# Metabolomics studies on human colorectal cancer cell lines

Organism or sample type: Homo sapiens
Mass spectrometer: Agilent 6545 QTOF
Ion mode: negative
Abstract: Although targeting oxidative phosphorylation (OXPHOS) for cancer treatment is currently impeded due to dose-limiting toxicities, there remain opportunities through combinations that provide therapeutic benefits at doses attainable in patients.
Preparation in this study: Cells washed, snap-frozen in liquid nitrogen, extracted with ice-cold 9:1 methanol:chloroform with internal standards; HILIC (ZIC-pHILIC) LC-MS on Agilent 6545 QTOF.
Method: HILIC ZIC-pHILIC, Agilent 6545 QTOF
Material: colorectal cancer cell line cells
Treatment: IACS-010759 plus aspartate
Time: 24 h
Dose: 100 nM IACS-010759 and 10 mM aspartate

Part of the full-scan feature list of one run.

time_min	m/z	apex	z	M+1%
27.76	198.958	9.7e3	-	-
27.76	451.077	2.5e3	-	-
27.76	166.070	2.0e3	-	-
27.78	334.543	3.5e3	-	-
27.79	436.087	1.0e4	-	-
27.79	426.578	2.3e3	-	-
27.79	347.125	2.1e3	-	-
27.80	88.988	3.2e3	-	-
27.80	233.039	3.1e3	-	-
27.80	396.886	2.6e3	-	-
27.80	489.090	2.3e3	-	-
27.81	396.865	4.8e3	-	-
27.81	414.877	2.7e3	-	-
27.82	412.091	6.7e3	-	-
27.82	344.041	6.0e3	-	-
27.82	326.037	3.4e3	-	-
27.82	260.129	2.1e3	-	-
27.82	325.539	2.1e3	-	-
27.82	144.060	2.0e3	-	-
27.83	189.032	4.3e3	-	-
27.84	233.020	5.4e3	-	-
27.84	302.928	2.1e3	-	-
27.84	224.020	2.0e3	-	-
27.85	352.863	2.5e3	-	-
27.85	197.973	2.1e3	-	-
27.87	240.155	3.3e3	-	-
27.89	490.067	2.0e3	-	-
27.92	413.099	3.4e3	-	-
27.92	426.101	2.1e3	2	42
27.93	196.905	3.4e3	-	-
27.94	188.093	3.2e3	-	-
27.94	294.893	2.9e3	-	-
27.97	563.880	2.1e3	-	-
27.98	189.047	2.4e3	-	-
27.99	239.157	8.9e3	-	-
27.99	489.065	4.2e3	-	-
27.99	147.029	2.1e3	-	-
28.00	326.035	3.0e3	-	-
28.00	303.544	2.6e3	-	-
28.00	603.985	2.2e3	-	-
28.01	306.097	2.8e3	-	-
28.02	240.155	2.7e3	-	-
28.02	335.044	2.2e3	-	-
28.02	235.007	2.1e3	-	-
28.03	326.052	2.1e3	-	-
28.05	370.875	3.9e3	-	-
28.05	234.940	2.9e3	-	-
28.06	238.146	4.1e3	-	-
28.06	262.144	2.6e3	-	-
28.06	311.902	2.1e3	-	-
28.08	60.994	2.0e3	-	-
28.09	96.990	4.4e3	-	-
28.09	326.032	3.3e3	2	29
28.10	293.911	2.8e3	-	-
28.14	334.546	2.1e3	-	-
28.15	120.053	4.9e3	-	-
28.15	407.925	3.9e3	-	-
28.15	274.887	3.0e3	1	26
28.15	303.548	2.2e3	-	-
28.19	288.949	4.0e3	-	-
28.19	240.142	2.8e3	-	-
28.22	260.128	2.0e3	-	-
28.24	417.095	8.7e3	1	31
28.24	146.040	3.7e3	-	-
28.26	312.900	2.4e3	-	-
28.31	310.922	6.4e3	-	-
28.33	118.919	2.1e3	-	-
28.36	155.962	7.4e3	-	-
28.38	138.938	2.7e3	-	-
28.41	288.971	2.3e3	-	-
28.42	603.986	2.1e3	-	-
28.43	156.960	5.2e3	-	-
28.45	240.142	2.9e3	-	-
28.46	120.053	5.2e3	-	-
28.46	326.029	2.5e3	-	-
28.47	257.924	2.6e3	-	-
28.50	469.943	2.2e3	-	-
28.51	435.106	4.4e3	-	-
28.51	312.902	3.2e3	-	-
28.53	137.937	3.9e3	-	-
28.53	352.879	2.1e3	-	-
28.53	325.539	2.0e3	-	-
28.55	196.920	2.8e3	-	-
28.55	418.099	2.0e3	-	-
28.59	337.899	2.1e3	-	-
28.61	156.959	5.5e3	-	-
28.61	370.889	2.5e3	-	-
28.61	312.899	2.5e3	-	-
28.62	169.098	2.4e3	-	-
28.63	166.070	2.4e3	-	-
28.65	260.129	2.5e3	-	-
28.67	337.905	2.3e3	-	-
28.69	116.942	9.8e3	-	-
28.69	313.929	3.3e3	-	-
28.69	138.986	2.8e3	-	-
28.69	117.929	2.4e3	-	-
28.70	240.160	1.0e4	-	-
28.70	350.859	9.9e3	-	-
28.70	467.138	9.7e3	1	28
28.70	188.981	9.7e3	-	-
